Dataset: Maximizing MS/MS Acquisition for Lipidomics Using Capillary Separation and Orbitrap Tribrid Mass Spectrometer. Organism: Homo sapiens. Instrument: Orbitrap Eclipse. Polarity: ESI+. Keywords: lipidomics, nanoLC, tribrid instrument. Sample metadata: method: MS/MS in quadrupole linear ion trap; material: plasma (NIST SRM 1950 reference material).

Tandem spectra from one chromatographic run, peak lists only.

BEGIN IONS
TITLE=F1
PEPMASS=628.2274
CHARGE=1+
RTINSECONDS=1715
81.0030 222
93.0710 231
95.1280 367
151.0131 202
221.0721 294
222.1090 347
223.0760 684
224.0331 355
225.0860 555
226.0440 401
227.0231 846
228.0231 343
229.0980 232
239.1941 233
240.0120 521
241.0980 999
242.0730 482
242.9820 206
296.2480 226
297.0490 610
298.1570 304
299.1420 171
300.0091 232
301.0450 396
302.0641 231
341.3430 656
372.0920 276
611.6461 713
END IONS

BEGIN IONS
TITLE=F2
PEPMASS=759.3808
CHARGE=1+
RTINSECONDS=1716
88.0840 202
125.8490 139
183.9150 999
264.2631 32
558.5970 35
741.6680 44
END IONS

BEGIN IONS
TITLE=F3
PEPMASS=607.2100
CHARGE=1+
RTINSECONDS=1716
73.0240 198
91.0701 136
149.1070 339
149.9870 67
166.9800 261
168.0710 105
221.0371 642
222.1310 354
225.0721 772
226.0750 470
227.0861 139
239.0860 999
240.0851 579
281.0040 58
281.8680 104
295.0450 209
296.0660 189
298.9091 440
299.9810 365
313.1800 100
314.1240 99
369.0190 55
370.1350 76
439.1690 56
440.2550 217
495.3391 302
496.2610 902
552.3470 512
END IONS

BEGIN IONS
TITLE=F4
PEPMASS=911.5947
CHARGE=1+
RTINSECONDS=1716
86.0560 182
104.0870 268
183.8460 111
184.1590 327
234.2250 101
266.9160 261
283.9280 999
291.9170 96
306.2701 330
310.1400 308
382.8010 89
429.8080 140
444.2881 84
446.0450 96
485.2320 85
569.4460 85
610.4561 135
610.9770 129
620.4490 96
628.2570 81
628.5970 577
629.3840 94
639.0330 81
643.0220 112
656.7050 88
774.6580 103
865.1350 124
865.8190 97
END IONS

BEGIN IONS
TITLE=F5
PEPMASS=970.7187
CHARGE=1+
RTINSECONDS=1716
86.1070 21
95.0120 30
183.9691 999
185.0761 98
237.0700 22
264.2901 176
581.1930 25
605.6290 31
628.3011 26
789.5500 79
836.4870 23
876.7210 21
END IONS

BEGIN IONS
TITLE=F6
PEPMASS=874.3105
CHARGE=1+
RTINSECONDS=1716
184.1030 74
314.3470 333
315.3520 999
316.3531 947
END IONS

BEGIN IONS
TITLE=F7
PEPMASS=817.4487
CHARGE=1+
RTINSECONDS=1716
86.0451 50
184.0650 999
185.0641 291
186.0730 180
187.0430 21
END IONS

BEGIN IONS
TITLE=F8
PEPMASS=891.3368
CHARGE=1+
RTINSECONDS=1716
104.1190 21
111.0770 32
184.1320 146
185.0410 32
186.0840 42
232.2070 24
262.0820 29
283.9301 126
314.2360 284
314.6591 86
315.3430 999
319.9460 25
437.0740 22
451.0670 26
486.3710 35
562.2850 24
610.5940 29
611.4091 34
674.4070 30
798.5420 29
875.2950 45
875.7681 44
876.4521 341
END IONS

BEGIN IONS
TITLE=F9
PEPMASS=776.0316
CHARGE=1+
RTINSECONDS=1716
147.0051 103
184.0240 999
185.0260 118
185.9780 76
314.2130 82
315.3880 510
316.2960 617
356.7810 119
384.3380 115
384.7850 274
427.0130 228
441.8181 178
467.8900 85
468.7411 301
484.0150 119
510.9390 515
514.7701 217
515.6680 81
526.9570 75
542.8571 335
543.2240 139
552.9081 135
578.8820 328
592.1490 172
592.6710 117
605.9940 259
651.5500 120
716.0570 296
END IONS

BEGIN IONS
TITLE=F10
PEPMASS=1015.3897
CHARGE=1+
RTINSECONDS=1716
102.0140 80
142.0540 999
182.1850 133
184.0230 93
267.0810 92
320.9011 141
326.1320 73
334.1840 145
388.1950 95
393.1430 135
430.6580 69
455.6590 149
458.1250 69
488.2080 44
493.1500 73
507.3130 66
522.9370 65
525.6331 94
547.7970 124
576.8020 71
622.2070 63
668.8710 91
709.0060 112
746.6770 48
774.7220 51
845.2210 59
859.6690 88
948.7020 131
END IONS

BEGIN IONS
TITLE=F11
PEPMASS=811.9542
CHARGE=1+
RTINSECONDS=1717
88.0971 303
183.8490 999
262.2350 45
610.6630 39
793.7830 35
END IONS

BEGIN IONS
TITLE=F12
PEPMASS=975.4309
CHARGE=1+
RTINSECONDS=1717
92.1250 63
100.1021 49
102.1171 999
163.0430 72
183.9781 157
284.3140 46
324.7591 75
357.3900 54
394.8770 51
395.8080 41
438.8540 56
506.7551 76
598.3590 69
604.9440 62
619.3431 78
632.3670 57
634.7250 95
645.2180 44
691.5750 40
693.3210 59
701.2810 51
702.2360 90
722.0580 46
756.7450 50
825.0891 49
840.6010 62
917.4330 48
929.6180 175
END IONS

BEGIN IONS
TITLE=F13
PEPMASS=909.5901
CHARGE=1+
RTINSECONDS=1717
86.0540 246
104.1371 588
144.8891 92
184.0840 999
184.9601 104
227.1860 81
262.1620 108
282.0670 107
282.9580 172
283.9920 731
305.8280 77
316.2340 77
344.0860 83
359.0311 133
361.0650 87
429.1280 84
534.9430 79
538.9060 105
561.6430 87
604.6750 79
609.5590 97
644.6241 213
645.0320 92
655.4960 92
667.4230 127
708.9850 113
761.6450 126
891.4780 121
END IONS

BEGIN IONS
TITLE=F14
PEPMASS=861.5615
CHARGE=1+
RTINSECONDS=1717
146.9530 92
184.1430 654
185.0270 58
204.0920 36
240.0620 30
242.2960 37
258.0361 23
285.0130 24
314.2570 66
320.3850 42
393.9680 39
478.2550 22
518.2560 32
518.5630 29
528.2820 26
577.3450 999
577.9230 30
605.1180 21
605.5170 174
614.4900 30
656.6990 37
678.5801 327
679.1771 31
802.6390 85
815.5600 77
833.4000 36
843.2991 45
END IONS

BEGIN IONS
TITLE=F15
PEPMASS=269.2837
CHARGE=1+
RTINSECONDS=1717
54.9611 333
56.9631 80
69.0151 61
71.0311 34
81.0291 65
83.1050 42
85.0361 27
95.1250 28
97.0050 29
99.0551 999
109.0770 42
123.1230 27
125.0390 20
135.0650 20
142.0070 21
149.0620 21
223.2110 22
END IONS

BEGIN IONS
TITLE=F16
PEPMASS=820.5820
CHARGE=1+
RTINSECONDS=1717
146.9901 56
184.0771 999
185.1110 23
615.6180 56
637.6580 113
761.6370 238
END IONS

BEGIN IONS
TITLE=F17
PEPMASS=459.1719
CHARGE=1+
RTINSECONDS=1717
56.9810 220
73.0670 117
85.0631 173
90.9730 184
119.0450 135
149.0890 563
149.9640 309
158.9740 917
166.9600 472
167.9700 208
221.0600 707
222.0500 449
224.9590 999
226.0580 476
227.0271 105
227.9430 135
239.0771 665
240.0680 563
282.2360 150
286.1471 141
295.1270 126
296.0180 319
298.8880 281
299.2540 255
299.9781 724
312.8470 116
370.0590 139
383.3311 941
END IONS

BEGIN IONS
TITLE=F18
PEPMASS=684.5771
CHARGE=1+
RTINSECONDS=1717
66.8951 76
72.9620 74
81.0460 99
83.0400 128
85.0220 127
91.0700 86
109.0680 97
170.0630 82
221.1850 130
239.0380 69
264.1930 151
265.2150 216
299.0701 97
341.1400 86
355.0081 88
359.0780 372
397.3650 195
410.8700 74
411.2930 779
425.2720 781
429.0930 168
439.3840 216
532.5790 91
537.5520 999
560.4720 147
569.3490 66
569.7470 154
682.4771 68
END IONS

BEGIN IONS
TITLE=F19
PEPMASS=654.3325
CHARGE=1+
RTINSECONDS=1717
83.0740 63
85.8901 65
91.1221 65
184.1160 180
262.0500 154
263.1120 75
280.2030 191
294.6780 61
355.9890 84
385.3510 65
385.7641 75
470.2430 110
484.8801 91
512.0710 133
525.2880 261
527.1331 134
541.3610 106
542.3570 600
553.8600 88
554.2150 128
565.3940 60
581.2740 999
597.5140 118
598.4520 898
619.4780 119
636.5751 187
637.0230 122
637.3670 727
END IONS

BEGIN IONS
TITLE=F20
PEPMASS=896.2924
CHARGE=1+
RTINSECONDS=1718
86.0280 430
104.0770 999
135.0480 338
146.9681 646
238.1571 335
241.1620 378
284.0210 616
316.2060 349
454.2400 479
506.4030 965
532.5160 490
534.3101 556
538.5400 464
540.9141 437
552.5081 366
553.3640 493
554.3950 423
557.8181 602
628.6490 365
655.6000 351
695.6020 520
709.1730 413
713.4620 728
713.8190 397
777.7090 372
801.6411 382
837.6061 930
846.8590 378
END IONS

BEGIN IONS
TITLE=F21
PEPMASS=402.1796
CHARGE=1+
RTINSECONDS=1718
72.9770 96
90.9711 111
99.1040 999
100.0820 270
128.9610 57
149.0150 234
149.9450 135
166.9510 158
168.0481 135
171.1331 231
184.9751 96
221.1060 315
222.0500 424
223.0201 62
225.0190 692
226.0520 856
226.8270 52
227.1420 88
228.0610 153
239.0190 349
240.1080 505
282.0691 50
295.1260 222
296.1010 850
299.0960 129
300.0110 319
313.0921 56
314.0701 215
END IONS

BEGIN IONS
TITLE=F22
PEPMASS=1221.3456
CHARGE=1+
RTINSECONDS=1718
149.0260 87
166.9580 98
184.0380 190
222.9660 53
225.0971 182
238.9610 45
269.1000 72
281.0450 75
284.1511 40
284.9430 226
285.3360 176
286.0340 165
298.9610 398
300.0390 181
341.0500 92
341.9510 36
355.0410 999
356.0990 485
359.1080 707
360.0130 102
401.0701 57
414.9350 34
415.2770 55
428.9610 48
429.2940 56
429.8710 44
539.0790 38
587.8930 68
END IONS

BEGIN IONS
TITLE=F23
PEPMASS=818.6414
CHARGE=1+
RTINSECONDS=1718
86.0360 61
184.0820 999
185.0580 266
186.0150 230
187.0750 49
635.6011 35
759.5861 74
END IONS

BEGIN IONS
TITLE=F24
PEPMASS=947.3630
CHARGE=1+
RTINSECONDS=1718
86.0620 235
109.9220 359
146.9760 239
184.1140 999
206.0060 338
268.7900 197
289.7820 616
314.0100 351
328.2840 607
329.1290 337
341.1540 226
384.0740 471
409.1230 438
410.9520 251
467.2540 215
472.8941 216
551.0610 789
574.9510 829
694.5930 354
780.6590 280
785.4940 258
799.0760 231
803.2670 215
813.9521 428
838.7050 356
844.0151 284
890.9810 284
929.4390 360
END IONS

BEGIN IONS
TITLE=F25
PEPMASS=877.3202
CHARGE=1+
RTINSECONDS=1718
184.1180 100
314.2200 115
315.3700 530
316.3240 999
317.3130 544
317.8940 24
END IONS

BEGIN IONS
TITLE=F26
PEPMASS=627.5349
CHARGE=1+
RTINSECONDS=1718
71.0721 189
81.0600 169
91.1150 171
119.1160 202
148.9700 232
167.0480 232
203.2270 171
221.1160 460
222.0440 420
223.0870 324
225.0011 497
226.0160 338
226.9980 377
228.1110 195
239.0961 611
240.0220 465
241.1370 440
241.9820 191
295.0950 235
295.9430 176
297.1350 265
298.1420 279
299.1140 182
300.0121 229
301.1111 228
341.2560 999
515.4631 643
571.4800 369
END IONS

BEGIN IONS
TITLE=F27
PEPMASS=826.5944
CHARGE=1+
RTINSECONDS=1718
86.0290 100
125.0090 30
146.8310 78
162.8910 21
184.0661 999
185.0540 105
186.0471 30
198.0401 28
623.8190 21
645.5600 259
769.5380 122
770.1721 20
END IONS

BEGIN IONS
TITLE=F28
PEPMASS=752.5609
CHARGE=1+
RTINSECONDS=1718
125.0300 22
184.0560 999
185.0670 281
186.0710 111
570.5831 76
END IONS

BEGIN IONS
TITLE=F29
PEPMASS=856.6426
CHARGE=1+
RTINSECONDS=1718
104.0820 21
146.9230 41
184.0871 999
387.3981 21
513.2181 22
673.6380 199
797.5700 51
END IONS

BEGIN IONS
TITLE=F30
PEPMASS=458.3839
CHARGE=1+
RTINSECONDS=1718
56.9251 66
73.9600 35
81.0160 38
83.0791 44
88.0870 52
89.1201 68
101.9661 28
109.1061 143
123.1490 35
127.1210 999
133.0231 56
145.1760 26
148.9140 40
153.0130 105
163.0061 27
171.0031 28
181.0970 328
185.1150 153
199.1080 259
202.7710 30
203.0860 378
228.1971 34
293.1960 51
308.3590 277
339.2980 32
355.7340 31
402.3080 80
440.2750 34
END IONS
